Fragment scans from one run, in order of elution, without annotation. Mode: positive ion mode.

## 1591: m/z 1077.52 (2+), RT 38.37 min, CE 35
BEGIN PEAKS
848.42:0.09,
911.56:0.05,
929.50:0.21,
947.44:0.38,
948.50:0.07,
1046.58:0.05,
1055.53:0.04,
1059.39:0.14,
1060.32:0.10,
1207.03:0.06,
1207.63:1.00,
1208.70:0.28,
1306.63:0.10
END PEAKS

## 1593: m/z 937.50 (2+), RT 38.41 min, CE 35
BEGIN PEAKS
578.23:0.11,
686.47:1.00,
687.44:0.16,
785.54:0.19,
788.40:0.09,
886.60:0.65,
887.58:0.16,
889.48:0.06,
970.52:0.08,
985.70:0.14,
988.50:0.26,
989.64:0.09,
1086.69:0.17,
1087.80:0.06,
1089.47:0.07,
1152.47:0.12,
1170.52:0.19,
1171.64:0.08,
1188.64:0.23,
1189.61:0.12,
1296.81:0.39,
1297.82:0.15
END PEAKS

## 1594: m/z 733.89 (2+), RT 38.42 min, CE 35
BEGIN PEAKS
536.62:0.09,
575.45:0.22,
579.29:0.21,
602.64:0.12,
609.82:0.18,
611.82:0.09,
618.86:0.33,
645.44:0.12,
650.63:0.14,
654.51:0.37,
659.41:0.94,
668.34:1.00,
711.22:0.19,
715.24:0.12,
716.20:0.17,
718.49:0.11,
724.81:0.10,
921.49:0.21,
973.55:0.10,
1034.71:0.22,
1102.73:0.09,
1149.60:0.11
END PEAKS

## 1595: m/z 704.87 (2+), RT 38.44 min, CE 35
BEGIN PEAKS
344.28:0.35,
415.36:0.29,
443.10:0.21,
490.92:0.06,
491.57:0.11,
508.36:0.07,
530.43:0.12,
610.20:0.08,
617.36:0.06,
644.75:0.13,
668.37:0.09,
669.35:0.12,
674.33:0.07,
675.30:0.07,
683.00:0.09,
686.52:1.00,
687.42:0.73,
688.45:0.09,
695.66:0.07,
723.36:0.09,
781.43:0.09,
944.67:0.08
END PEAKS

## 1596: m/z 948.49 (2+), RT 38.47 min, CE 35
BEGIN PEAKS
361.16:0.06,
398.23:0.05,
457.22:0.06,
528.43:0.10,
600.34:0.88,
601.43:0.17,
637.84:0.06,
651.16:0.07,
659.94:0.71,
660.59:0.39,
686.59:0.05,
751.97:0.05,
761.21:0.53,
818.65:0.07,
926.85:0.21,
930.98:0.13,
931.76:0.04,
1278.83:0.06,
1296.82:1.00,
1297.87:0.47,
1298.97:0.06,
1535.77:0.10
END PEAKS

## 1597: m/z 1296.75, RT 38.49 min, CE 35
BEGIN PEAKS
476.20:0.05,
494.37:0.07,
575.34:0.07,
593.43:0.06,
626.54:0.04,
669.48:0.07,
686.46:0.15,
785.67:0.08,
886.58:0.04,
985.71:0.07,
1086.67:0.04,
1200.14:0.04,
1234.79:0.11,
1252.80:1.00,
1260.82:0.04,
1267.00:0.05,
1278.19:0.09,
1278.89:0.99,
1279.91:0.12
END PEAKS

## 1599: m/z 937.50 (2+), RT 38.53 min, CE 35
BEGIN PEAKS
578.30:0.09,
686.49:1.00,
785.50:0.18,
788.39:0.09,
836.49:0.11,
886.62:0.77,
889.51:0.09,
970.44:0.11,
985.82:0.17,
988.47:0.33,
1071.49:0.05,
1086.73:0.21,
1089.54:0.10,
1152.62:0.15,
1170.54:0.25,
1188.47:0.38,
1296.82:0.49
END PEAKS

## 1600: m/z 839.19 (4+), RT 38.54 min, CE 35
BEGIN PEAKS
379.91:0.14,
661.70:0.11,
758.51:0.75,
759.52:0.17,
764.75:0.16,
770.67:0.95,
802.62:0.13,
808.43:0.52,
821.60:0.15,
822.33:0.10,
825.42:0.18,
826.17:1.00,
854.45:0.18,
860.40:0.37,
866.44:0.13,
896.57:0.20,
987.54:0.11,
998.69:0.16,
1016.91:0.21,
1055.23:0.11,
1211.96:0.10,
1298.97:0.31
END PEAKS

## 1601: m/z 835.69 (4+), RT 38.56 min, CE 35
BEGIN PEAKS
605.60:0.11,
653.17:0.10,
661.80:0.11,
758.47:0.59,
759.50:0.16,
764.98:0.18,
765.88:0.19,
802.55:0.10,
803.57:0.27,
817.61:0.16,
818.35:0.09,
819.45:0.10,
820.34:0.09,
822.40:1.00,
854.75:0.09,
855.60:0.22,
896.50:0.15,
991.72:0.17,
1009.50:0.23,
1068.15:0.10,
1077.20:0.38,
1291.89:0.15
END PEAKS

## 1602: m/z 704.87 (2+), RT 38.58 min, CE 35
BEGIN PEAKS
344.29:0.19,
415.24:0.12,
443.37:0.20,
549.39:0.09,
560.21:0.10,
570.86:0.11,
618.68:0.14,
644.39:0.14,
660.12:0.10,
668.51:0.32,
674.44:0.11,
682.79:0.19,
686.42:1.00,
687.45:0.84,
688.50:0.13,
694.37:0.14,
695.19:0.18,
781.39:0.15,
847.24:0.10,
944.69:0.11,
1158.80:0.09,
1244.79:0.09
END PEAKS

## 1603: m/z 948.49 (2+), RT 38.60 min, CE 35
BEGIN PEAKS
398.31:0.07,
528.29:0.12,
600.29:0.84,
601.28:0.04,
650.88:0.06,
660.13:0.94,
686.24:0.04,
761.07:0.43,
818.44:0.08,
847.48:0.08,
917.54:0.06,
926.44:0.16,
927.20:0.06,
929.39:0.05,
930.47:0.11,
931.22:0.09,
1210.83:0.05,
1252.84:0.05,
1278.82:0.07,
1296.82:1.00,
1297.97:0.10,
1535.95:0.08
END PEAKS

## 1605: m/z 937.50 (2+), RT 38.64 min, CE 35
BEGIN PEAKS
578.27:0.11,
686.54:1.00,
785.56:0.20,
788.41:0.09,
836.47:0.09,
886.63:0.68,
889.58:0.08,
970.45:0.11,
985.74:0.18,
988.46:0.29,
1071.55:0.05,
1086.74:0.21,
1089.57:0.11,
1152.56:0.14,
1170.51:0.27,
1188.59:0.38,
1296.81:0.50
END PEAKS

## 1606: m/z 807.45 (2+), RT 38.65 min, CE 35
BEGIN PEAKS
432.29:0.11,
579.39:0.60,
594.37:0.13,
611.43:0.10,
692.49:0.30,
693.19:0.08,
701.47:0.32,
785.07:0.16,
785.96:0.09,
788.48:0.06,
789.28:0.15,
790.21:0.18,
793.46:0.30,
794.86:0.06,
1000.39:0.07,
1003.65:1.00,
1017.48:0.14,
1018.53:0.07,
1035.51:0.13,
1117.63:0.12,
1174.61:0.14,
1288.84:0.13
END PEAKS

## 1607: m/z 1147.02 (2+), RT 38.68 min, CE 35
BEGIN PEAKS
625.18:0.25,
772.42:0.65,
928.46:0.51,
949.32:0.33,
1029.54:0.31,
1030.53:0.22,
1048.45:0.37,
1115.09:0.35,
1115.69:0.39,
1116.65:0.76,
1117.59:0.20,
1128.74:0.53,
1129.56:0.61,
1177.62:0.22,
1245.62:0.61,
1246.65:0.34,
1344.66:1.00,
1345.79:0.36,
1443.73:0.43,
1521.65:0.31,
1606.73:0.30,
1607.78:0.22
END PEAKS

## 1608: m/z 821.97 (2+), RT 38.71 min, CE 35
BEGIN PEAKS
346.24:0.17,
364.18:0.14,
449.23:0.13,
458.33:0.11,
459.13:0.16,
477.22:0.14,
516.17:0.10,
545.33:0.15,
621.44:0.10,
656.51:0.11,
665.49:0.81,
719.48:0.19,
722.07:0.45,
786.54:0.13,
790.51:0.46,
791.56:0.17,
803.51:1.00,
804.52:0.97,
805.55:0.14,
903.56:0.18,
906.35:0.11,
1329.87:0.81
END PEAKS

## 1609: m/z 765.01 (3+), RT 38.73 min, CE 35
BEGIN PEAKS
338.40:0.10,
435.41:0.07,
506.25:0.06,
528.36:0.09,
552.55:0.08,
573.39:0.10,
592.32:0.08,
647.54:0.08,
651.63:0.09,
652.45:0.06,
690.76:0.07,
720.74:0.11,
721.63:0.38,
729.30:0.06,
730.39:0.16,
734.74:0.07,
736.34:0.08,
743.13:0.10,
746.42:0.67,
747.41:1.00,
748.44:0.35,
752.89:0.15
END PEAKS

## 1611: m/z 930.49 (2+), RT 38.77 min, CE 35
BEGIN PEAKS
501.33:0.76,
615.41:1.00,
624.36:0.23,
843.57:0.27,
870.49:0.26,
990.57:0.52,
1103.65:0.32,
1218.71:0.64,
1219.70:0.29,
1227.58:0.22,
1245.62:0.62,
1246.72:0.28,
1341.70:0.21,
1342.70:0.20,
1359.67:0.79,
1360.73:0.38,
1388.70:0.45,
1389.73:0.21,
1475.78:0.36,
1476.82:0.22,
1656.75:0.34,
1657.83:0.26
END PEAKS

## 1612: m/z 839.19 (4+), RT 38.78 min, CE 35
BEGIN PEAKS
605.56:0.12,
758.58:0.80,
764.77:0.22,
770.57:1.00,
802.29:0.15,
808.23:0.60,
817.31:0.11,
817.92:0.25,
821.34:0.17,
821.96:0.14,
825.32:0.18,
826.08:0.90,
854.36:0.14,
860.23:0.36,
866.29:0.12,
889.97:0.15,
896.62:0.26,
987.55:0.13,
998.84:0.22,
1016.68:0.14,
1077.12:0.15,
1298.77:0.28
END PEAKS

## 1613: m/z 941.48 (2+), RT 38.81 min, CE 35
BEGIN PEAKS
779.44:0.15,
900.79:0.14,
909.57:1.00,
910.27:0.26,
919.70:0.06,
922.92:0.05,
923.69:0.09,
1103.71:0.08,
1240.58:0.09,
1267.56:0.05,
1317.81:0.06,
1381.70:0.12,
1497.84:0.05,
1678.86:0.06
END PEAKS

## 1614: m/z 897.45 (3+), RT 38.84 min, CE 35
BEGIN PEAKS
535.37:0.56,
536.41:0.06,
648.38:0.21,
777.48:0.18,
835.62:0.06,
844.54:0.06,
861.63:0.06,
868.42:0.04,
879.19:0.07,
880.07:0.06,
948.72:0.05,
957.68:0.12,
965.96:0.04,
1013.00:0.09,
1013.69:0.04,
1022.20:0.45,
1064.62:0.05,
1069.73:0.19,
1071.99:0.05,
1078.73:1.00,
1272.81:0.25
END PEAKS

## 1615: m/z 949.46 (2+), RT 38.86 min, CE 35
BEGIN PEAKS
398.23:0.06,
528.29:0.09,
600.28:0.90,
601.27:0.27,
638.21:0.07,
651.15:0.06,
660.22:1.00,
661.10:0.12,
686.44:0.06,
760.98:0.32,
761.68:0.31,
885.53:0.10,
908.71:0.13,
917.59:0.39,
918.36:0.12,
926.87:0.27,
927.60:0.15,
931.56:0.18,
1296.82:0.81,
1297.83:0.59,
1298.88:0.12,
1536.87:0.07
END PEAKS

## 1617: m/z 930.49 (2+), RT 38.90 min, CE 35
BEGIN PEAKS
501.38:0.85,
615.41:0.97,
624.51:0.19,
714.51:0.19,
757.38:0.20,
794.99:0.22,
843.57:0.33,
870.48:0.21,
898.56:0.21,
912.57:0.26,
990.55:0.68,
1103.61:0.45,
1218.57:1.00,
1227.62:0.30,
1245.63:0.82,
1331.74:0.23,
1341.75:0.28,
1359.65:0.98,
1388.74:0.61,
1475.82:0.59,
1638.74:0.22,
1656.73:0.59
END PEAKS

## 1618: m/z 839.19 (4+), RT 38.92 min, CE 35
BEGIN PEAKS
758.54:0.63,
759.54:0.13,
764.68:0.18,
770.56:1.00,
785.33:0.14,
808.27:0.47,
816.92:0.17,
817.86:0.68,
821.64:0.27,
825.31:0.20,
826.08:0.97,
854.36:0.13,
860.26:0.28,
866.23:0.13,
889.90:0.20,
896.64:0.25,
987.66:0.12,
999.00:0.16,
1016.76:0.13,
1077.19:0.12,
1298.77:0.15,
1299.39:0.14
END PEAKS

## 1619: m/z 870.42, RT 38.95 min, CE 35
BEGIN PEAKS
293.03:0.07,
350.15:0.12,
411.06:0.10,
435.24:0.12,
447.11:0.06,
463.26:0.11,
558.27:0.14,
564.23:0.18,
574.32:0.19,
578.17:0.08,
592.23:0.42,
608.17:0.07,
626.21:0.08,
694.42:0.09,
711.30:0.34,
721.47:0.21,
739.34:1.00,
812.29:0.16,
824.43:0.08,
834.33:0.08,
851.82:0.10,
852.56:0.39
END PEAKS

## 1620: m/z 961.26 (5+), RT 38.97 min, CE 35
BEGIN PEAKS
686.53:0.09,
746.64:0.11,
897.19:0.09,
903.11:0.27,
903.85:0.09,
907.79:0.08,
917.44:0.14,
919.26:0.09,
920.37:0.17,
928.46:0.14,
929.24:0.33,
930.28:0.23,
939.31:0.30,
940.29:0.10,
943.27:0.28,
944.35:0.35,
946.10:0.11,
946.88:0.21,
947.76:0.15,
1148.66:0.23,
1191.72:0.08,
1204.14:1.00
END PEAKS

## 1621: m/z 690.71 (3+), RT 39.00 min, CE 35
BEGIN PEAKS
643.60:0.13,
649.62:0.16,
672.50:0.24,
673.36:0.15,
675.56:0.19,
676.48:0.23,
679.20:0.11,
680.71:0.11,
682.16:0.12,
750.79:0.21,
773.49:0.36,
794.24:1.00,
795.17:0.15,
843.92:0.44,
892.10:0.48,
892.83:0.64,
912.53:0.11,
926.58:0.13,
927.30:0.11,
934.83:0.14,
935.66:0.77,
936.36:0.75
END PEAKS

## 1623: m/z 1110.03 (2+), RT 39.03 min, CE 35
BEGIN PEAKS
668.46:0.08,
802.77:0.10,
811.76:1.00,
990.35:0.08,
1092.74:0.06,
1174.58:0.05,
1257.58:0.04,
1275.71:0.07,
1438.72:0.10,
1439.68:0.05,
1551.74:0.16,
1552.78:0.10,
1714.84:0.07,
1715.87:0.05,
1986.01:0.05,
1986.98:0.05
END PEAKS

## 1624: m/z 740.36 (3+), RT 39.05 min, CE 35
BEGIN PEAKS
505.33:0.15,
578.91:0.14,
629.49:0.28,
638.49:0.36,
668.37:0.61,
711.02:1.00,
720.00:0.15,
728.78:0.40,
776.49:0.40,
781.51:0.44,
782.56:0.13,
857.81:0.17,
860.27:0.19,
869.33:0.16,
908.65:0.33,
928.13:0.26,
944.60:0.22,
993.70:0.36,
1037.27:0.13,
1045.63:0.15,
1174.56:0.14,
1257.66:0.16
END PEAKS

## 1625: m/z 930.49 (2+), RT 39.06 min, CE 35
BEGIN PEAKS
501.35:0.82,
615.43:0.94,
624.39:0.21,
714.54:0.14,
757.36:0.19,
795.07:0.23,
843.52:0.25,
870.40:0.21,
898.63:0.18,
912.44:0.25,
990.49:0.66,
1103.64:0.36,
1218.60:0.83,
1227.67:0.27,
1245.60:0.73,
1331.65:0.23,
1341.66:0.27,
1359.66:1.00,
1388.74:0.49,
1475.76:0.49,
1638.92:0.20,
1656.77:0.54
END PEAKS

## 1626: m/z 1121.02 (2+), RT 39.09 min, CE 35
BEGIN PEAKS
548.25:0.08,
620.30:0.64,
621.37:0.11,
758.67:0.06,
813.80:0.05,
822.74:0.16,
992.42:0.11,
1001.37:0.08,
1004.84:0.07,
1048.45:1.00,
1057.11:0.69,
1057.72:0.51,
1090.39:0.22,
1099.42:0.15,
1103.09:0.18,
1103.85:0.39,
1112.08:0.06,
1493.84:0.15,
1494.90:0.09,
1603.93:0.08,
1621.95:0.55,
1622.91:0.35
END PEAKS

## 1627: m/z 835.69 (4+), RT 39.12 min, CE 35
BEGIN PEAKS
379.90:0.12,
605.43:0.13,
653.32:0.15,
758.51:0.74,
759.65:0.27,
765.01:0.19,
765.98:0.20,
802.67:0.16,
803.40:0.19,
817.88:0.36,
820.27:0.18,
821.67:0.26,
822.51:1.00,
855.68:0.28,
896.54:0.17,
991.72:0.17,
1009.02:0.19,
1009.84:0.23,
1068.32:0.14,
1077.00:0.24,
1077.64:0.14,
1291.69:0.26
END PEAKS

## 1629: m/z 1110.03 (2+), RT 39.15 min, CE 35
BEGIN PEAKS
505.30:0.05,
668.46:0.15,
711.05:0.07,
802.75:0.18,
811.55:1.00,
812.16:0.64,
990.28:0.12,
1045.68:0.05,
1092.02:0.07,
1092.83:0.08,
1174.61:0.07,
1257.54:0.07,
1275.60:0.09,
1438.74:0.15,
1439.76:0.06,
1551.83:0.27,
1552.82:0.17,
1714.80:0.13,
1715.81:0.08,
1815.91:0.06,
1985.98:0.08,
1987.06:0.10
END PEAKS

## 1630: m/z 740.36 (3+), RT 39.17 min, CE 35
BEGIN PEAKS
479.05:0.12,
479.81:0.12,
629.35:0.14,
638.41:0.22,
668.36:0.53,
710.92:1.00,
721.82:0.13,
722.77:0.28,
728.77:0.48,
730.94:0.22,
776.44:0.33,
781.59:0.42,
858.00:0.22,
859.97:0.14,
869.22:0.11,
908.42:0.19,
927.88:0.12,
944.58:0.20,
945.68:0.17,
993.45:0.31,
1045.66:0.16,
1275.64:0.13
END PEAKS

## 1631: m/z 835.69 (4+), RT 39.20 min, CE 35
BEGIN PEAKS
605.62:0.16,
653.19:0.17,
758.53:0.87,
759.56:0.31,
764.99:0.13,
765.94:0.33,
803.69:0.52,
817.22:0.16,
818.20:0.33,
819.61:0.13,
822.00:0.36,
822.69:1.00,
855.80:0.34,
896.57:0.21,
951.74:0.17,
991.79:0.24,
1009.54:0.31,
1010.36:0.22,
1068.90:0.17,
1077.47:0.58,
1248.55:0.15,
1291.99:0.33
END PEAKS

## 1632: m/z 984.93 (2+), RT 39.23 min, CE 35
BEGIN PEAKS
508.43:0.17,
812.86:0.44,
861.33:0.17,
923.60:0.17,
927.08:0.55,
932.52:0.16,
938.77:0.18,
940.21:0.20,
941.73:0.58,
945.16:0.31,
953.31:0.39,
957.48:0.18,
962.02:0.42,
962.85:0.82,
963.62:0.20,
965.64:0.17,
966.81:0.80,
967.63:0.91,
968.77:0.23,
1197.62:1.00,
1201.55:0.21,
1505.80:0.22
END PEAKS

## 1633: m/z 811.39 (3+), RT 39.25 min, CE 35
BEGIN PEAKS
532.42:0.31,
620.46:0.28,
621.43:0.34,
702.23:0.58,
702.90:0.20,
708.13:0.20,
734.16:0.76,
748.12:0.38,
793.55:0.17,
794.45:0.17,
800.29:0.21,
858.94:0.65,
859.62:1.00,
930.34:0.27,
935.03:0.68,
940.81:0.61,
997.54:0.66,
998.29:0.57,
1053.05:0.33,
1053.91:0.36,
1061.83:0.75,
1085.97:0.17
END PEAKS

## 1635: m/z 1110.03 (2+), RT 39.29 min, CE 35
BEGIN PEAKS
668.35:0.08,
711.06:0.04,
802.50:0.05,
811.80:1.00,
869.20:0.06,
1092.04:0.04,
1092.73:0.06,
1174.58:0.05,
1257.70:0.05,
1275.67:0.05,
1438.64:0.09,
1439.66:0.06,
1551.83:0.13,
1552.83:0.11,
1714.76:0.07,
1715.79:0.06,
1986.10:0.06,
1987.01:0.05
END PEAKS

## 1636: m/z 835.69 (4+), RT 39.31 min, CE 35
BEGIN PEAKS
379.96:0.18,
605.60:0.15,
758.54:0.83,
759.61:0.33,
765.04:0.23,
765.92:0.44,
802.84:0.16,
803.71:0.36,
817.36:0.16,
818.24:0.26,
820.16:0.20,
822.03:0.38,
822.79:1.00,
855.21:0.22,
856.01:0.22,
896.55:0.17,
992.02:0.21,
1008.49:0.13,
1009.78:0.33,
1068.44:0.16,
1077.40:0.50,
1292.20:0.29
END PEAKS

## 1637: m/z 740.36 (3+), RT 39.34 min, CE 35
BEGIN PEAKS
479.50:0.36,
629.29:0.67,
638.39:0.45,
668.36:0.95,
710.79:1.00,
711.45:0.45,
719.65:0.36,
722.26:0.75,
723.36:0.69,
728.37:0.57,
729.02:0.78,
776.40:0.72,
781.62:0.52,
857.99:0.43,
860.20:0.31,
869.03:0.29,
908.72:0.40,
928.44:0.39,
944.62:0.49,
993.69:0.53,
1001.98:0.35,
1045.86:0.30
END PEAKS

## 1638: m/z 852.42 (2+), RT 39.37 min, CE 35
BEGIN PEAKS
351.37:0.18,
452.26:0.29,
523.34:0.71,
622.40:0.21,
723.56:0.27,
749.34:0.16,
767.19:0.17,
824.53:1.00,
825.61:0.29,
834.42:0.31,
835.21:0.22,
880.44:0.21,
937.58:0.41,
1065.62:0.35,
1145.38:0.21,
1152.65:0.51,
1153.64:0.23,
1163.58:0.45,
1181.60:0.30,
1234.54:0.19,
1252.43:0.18,
1338.76:0.26
END PEAKS

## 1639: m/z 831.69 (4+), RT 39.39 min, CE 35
BEGIN PEAKS
379.84:0.17,
605.54:0.21,
653.21:0.16,
758.48:0.38,
759.73:0.15,
760.78:0.17,
773.32:0.47,
798.43:0.18,
814.48:0.21,
816.70:0.26,
818.74:1.00,
932.53:0.15,
944.11:0.17,
944.80:0.14,
948.17:0.15,
1001.69:0.77,
1002.33:0.46,
1027.73:0.14,
1058.13:0.25,
1058.81:0.34,
1069.23:0.23,
1108.61:0.19
END PEAKS

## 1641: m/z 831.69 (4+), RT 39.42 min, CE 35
BEGIN PEAKS
379.89:0.15,
596.40:0.15,
605.44:0.17,
653.06:0.21,
707.54:0.15,
758.54:0.41,
773.18:0.43,
780.34:0.15,
798.38:0.22,
814.04:0.19,
815.61:0.15,
816.48:0.31,
818.57:1.00,
850.42:0.16,
932.54:0.18,
943.98:0.18,
1001.85:0.92,
1058.34:0.41,
1060.79:0.17,
1069.13:0.19,
1108.70:0.15,
1283.97:0.21
END PEAKS

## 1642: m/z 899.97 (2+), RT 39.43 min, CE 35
BEGIN PEAKS
371.21:0.06,
470.27:0.05,
686.09:0.26,
694.31:0.15,
712.36:0.17,
728.51:0.11,
770.16:0.07,
779.21:1.00,
1087.65:0.82,
1088.69:0.26,
1186.67:0.09,
1370.81:0.10,
1371.90:0.04
END PEAKS

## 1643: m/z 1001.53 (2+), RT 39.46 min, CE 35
BEGIN PEAKS
685.35:0.15,
758.47:0.42,
773.10:0.12,
798.20:0.12,
829.77:1.00,
845.39:0.40,
887.46:0.13,
932.54:0.97,
933.55:0.25,
935.45:0.18,
943.35:0.18,
944.17:0.98,
944.86:0.21,
983.87:0.26,
984.72:0.13,
1045.65:1.00,
1046.77:0.25,
1070.64:0.28,
1187.74:0.83,
1188.74:0.19,
1300.93:0.40,
1413.91:0.16
END PEAKS

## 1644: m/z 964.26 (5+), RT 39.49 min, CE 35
BEGIN PEAKS
653.51:0.11,
675.69:0.07,
746.63:0.11,
871.43:0.10,
872.05:0.16,
903.48:0.27,
919.97:0.11,
932.36:0.16,
933.33:0.11,
941.94:0.18,
942.79:0.16,
945.83:0.13,
946.70:0.25,
1082.77:0.09,
1147.92:0.07,
1151.47:0.10,
1152.12:0.15,
1203.59:0.12,
1204.20:1.00,
1241.34:0.08,
1307.15:0.11,
1308.94:0.07
END PEAKS

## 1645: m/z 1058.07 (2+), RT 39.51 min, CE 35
BEGIN PEAKS
758.55:0.41,
829.48:0.83,
830.14:0.39,
845.57:0.41,
932.56:0.83,
933.60:0.25,
935.75:0.28,
944.21:1.00,
944.81:0.62,
1026.65:0.25,
1035.86:0.20,
1036.72:0.20,
1039.58:0.29,
1040.52:0.79,
1041.49:0.20,
1045.63:0.94,
1046.74:0.34,
1183.89:0.20,
1187.80:0.76,
1188.78:0.42,
1300.87:0.41,
1301.80:0.23
END PEAKS

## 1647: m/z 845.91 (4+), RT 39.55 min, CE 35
BEGIN PEAKS
431.28:0.05,
564.19:0.11,
573.03:0.85,
708.87:0.22,
731.59:0.08,
737.00:0.05,
746.56:0.37,
884.38:0.06,
969.78:0.07,
1005.29:0.08,
1008.51:0.11,
1040.06:0.05,
1046.21:0.24,
1047.55:0.05,
1062.49:0.63,
1063.22:0.54,
1073.13:0.07,
1079.25:0.77,
1119.11:1.00,
1119.78:0.86,
1144.66:0.64,
1145.78:0.21
END PEAKS

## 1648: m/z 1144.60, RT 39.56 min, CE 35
BEGIN PEAKS
373.21:0.10,
573.24:0.11,
731.45:0.30,
768.39:0.10,
769.40:0.11,
786.44:0.17,
818.49:1.00,
864.46:0.14,
871.55:0.10,
881.45:0.21,
882.42:0.25,
899.62:0.30,
933.57:0.13,
963.63:0.10,
980.49:0.12,
981.56:0.29,
998.51:0.29,
1016.51:0.14,
1109.60:0.09,
1125.95:0.12,
1126.64:0.40,
1127.59:0.47
END PEAKS

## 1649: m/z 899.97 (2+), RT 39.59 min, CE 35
BEGIN PEAKS
371.14:0.08,
470.26:0.06,
685.95:0.15,
694.43:0.16,
712.46:0.17,
728.50:0.11,
770.01:0.07,
778.96:0.86,
881.33:0.05,
882.28:0.10,
1087.62:1.00,
1186.75:0.11,
1370.95:0.07
END PEAKS

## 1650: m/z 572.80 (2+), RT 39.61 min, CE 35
BEGIN PEAKS
212.17:0.20,
327.09:0.24,
397.18:0.17,
414.18:0.22,
554.34:0.18,
555.33:0.38,
556.12:0.15,
563.95:0.48,
564.56:0.39,
731.52:0.88,
732.60:0.25,
744.72:1.00,
809.17:0.15,
818.56:0.56,
819.63:0.15,
899.49:0.15,
933.59:0.74,
934.65:0.30,
981.60:0.11,
998.55:0.15,
1047.66:0.32,
1048.78:0.12
END PEAKS

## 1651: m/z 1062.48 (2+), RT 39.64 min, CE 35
BEGIN PEAKS
431.22:0.33,
838.62:0.45,
903.45:0.31,
1002.51:0.48,
1005.27:0.34,
1006.36:0.57,
1018.77:0.33,
1035.74:0.36,
1039.45:0.27,
1040.35:0.35,
1043.94:0.29,
1044.59:0.77,
1045.31:1.00,
1122.51:0.59,
1123.55:0.27,
1221.48:0.29,
1246.65:0.27,
1432.66:0.37,
1433.66:0.32,
1580.86:0.50,
1693.91:0.77,
1694.92:0.28
END PEAKS

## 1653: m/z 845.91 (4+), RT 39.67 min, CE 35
BEGIN PEAKS
564.11:0.11,
573.06:0.84,
709.00:0.17,
731.45:0.08,
737.19:0.08,
746.58:0.34,
818.63:0.06,
827.54:0.07,
828.55:0.05,
884.35:0.04,
1005.02:0.05,
1008.45:0.11,
1046.21:0.19,
1062.54:0.59,
1063.22:0.56,
1073.29:0.05,
1079.23:0.66,
1119.12:1.00,
1119.75:0.71,
1126.62:0.06,
1144.65:0.53,
1145.63:0.21
END PEAKS

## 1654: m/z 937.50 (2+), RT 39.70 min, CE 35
BEGIN PEAKS
578.20:0.10,
686.48:1.00,
687.53:0.14,
785.60:0.16,
788.42:0.09,
836.76:0.09,
886.55:0.58,
887.60:0.15,
889.47:0.07,
970.40:0.09,
985.71:0.13,
988.46:0.20,
989.54:0.06,
1086.74:0.16,
1089.66:0.07,
1152.57:0.11,
1170.62:0.18,
1171.69:0.07,
1188.55:0.24,
1189.63:0.13,
1296.82:0.37,
1297.80:0.17
END PEAKS

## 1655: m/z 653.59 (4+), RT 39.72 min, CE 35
BEGIN PEAKS
484.59:0.14,
498.34:0.14,
539.74:0.20,
548.48:0.21,
563.01:0.28,
572.82:0.40,
586.00:0.13,
591.31:0.17,
596.50:0.12,
635.66:0.16,
644.50:0.12,
716.12:0.24,
735.43:0.14,
744.52:1.00,
745.13:0.34,
783.51:0.14,
800.11:0.23,
809.10:0.92,
813.78:0.11,
858.81:0.45,
896.50:0.50,
976.18:0.22
END PEAKS

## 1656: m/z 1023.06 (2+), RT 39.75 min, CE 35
BEGIN PEAKS
389.16:0.07,
502.39:0.07,
601.40:0.08,
748.57:0.14,
752.44:0.17,
770.39:0.19,
845.28:0.08,
918.57:0.09,
923.14:0.09,
990.89:0.07,
1005.73:0.06,
1275.76:1.00,
1276.79:0.41,
1297.67:0.07,
1386.82:0.12,
1387.72:0.09,
1403.85:0.14,
1404.94:0.10,
1518.86:0.17,
1519.81:0.11,
1543.53:0.07,
1656.90:0.11
END PEAKS

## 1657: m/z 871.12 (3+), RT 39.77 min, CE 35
BEGIN PEAKS
548.38:0.05,
726.42:0.06,
744.70:0.07,
779.50:0.15,
794.93:0.24,
800.79:1.00,
838.55:0.06,
844.19:0.06,
849.79:0.12,
850.40:0.27,
853.64:0.06,
858.85:0.09,
859.85:0.11,
896.51:0.05,
943.80:0.13,
1033.01:0.05,
1074.22:0.08,
1075.07:0.07,
1131.65:0.09,
1132.37:0.13,
1200.25:0.10,
1200.93:0.07
END PEAKS

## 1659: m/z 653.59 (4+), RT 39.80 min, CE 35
BEGIN PEAKS
448.91:0.10,
498.40:0.14,
535.51:0.12,
540.03:0.17,
548.46:0.11,
562.81:0.14,
572.87:0.30,
591.35:0.13,
635.50:0.17,
636.46:0.12,
644.20:0.12,
688.73:0.09,
715.91:0.10,
735.67:0.17,
744.66:1.00,
783.66:0.09,
800.25:0.19,
808.89:0.51,
809.50:0.25,
814.53:0.09,
858.46:0.17,
896.48:0.28
END PEAKS

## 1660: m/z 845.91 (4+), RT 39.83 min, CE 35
BEGIN PEAKS
564.14:0.08,
573.02:0.60,
708.92:0.14,
731.54:0.06,
737.37:0.04,
746.61:0.23,
813.69:0.05,
827.61:0.07,
828.57:0.05,
1005.32:0.06,
1008.53:0.05,
1046.21:0.16,
1062.52:0.39,
1063.21:0.33,
1079.19:0.43,
1118.70:0.06,
1119.37:1.00,
1120.25:0.10,
1144.68:0.42,
1145.72:0.15
END PEAKS

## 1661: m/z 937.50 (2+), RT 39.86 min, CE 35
BEGIN PEAKS
578.27:0.08,
686.47:1.00,
687.55:0.16,
785.56:0.18,
788.41:0.08,
836.43:0.06,
886.61:0.60,
887.68:0.16,
889.44:0.07,
970.41:0.09,
985.61:0.15,
988.46:0.24,
989.59:0.07,
1086.73:0.20,
1089.59:0.07,
1152.58:0.12,
1170.59:0.20,
1171.61:0.08,
1188.61:0.25,
1189.58:0.10,
1296.82:0.40,
1297.94:0.13
END PEAKS

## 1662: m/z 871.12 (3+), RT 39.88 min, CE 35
BEGIN PEAKS
732.49:0.05,
739.30:0.09,
779.47:0.16,
794.97:0.21,
800.68:1.00,
801.36:0.16,
817.63:0.06,
838.57:0.12,
844.44:0.06,
850.12:0.44,
851.32:0.06,
852.58:0.09,
853.70:0.08,
858.79:0.11,
859.71:0.12,
943.79:0.15,
1017.39:0.06,
1074.10:0.06,
1074.91:0.08,
1131.59:0.10,
1132.32:0.15,
1200.55:0.14
END PEAKS

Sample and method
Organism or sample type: Homo sapiens
Instrument: Thermo LTQ XL
Fraction: gel slice F
Method: gel loaded with 2ug_Protein
Material: sweat
Treatment: exercise on treadmill
Sample: chromatography: Reversed phase; Easy-Spray PepMap 50µm x 150µm, 100Å, 2µm
Title: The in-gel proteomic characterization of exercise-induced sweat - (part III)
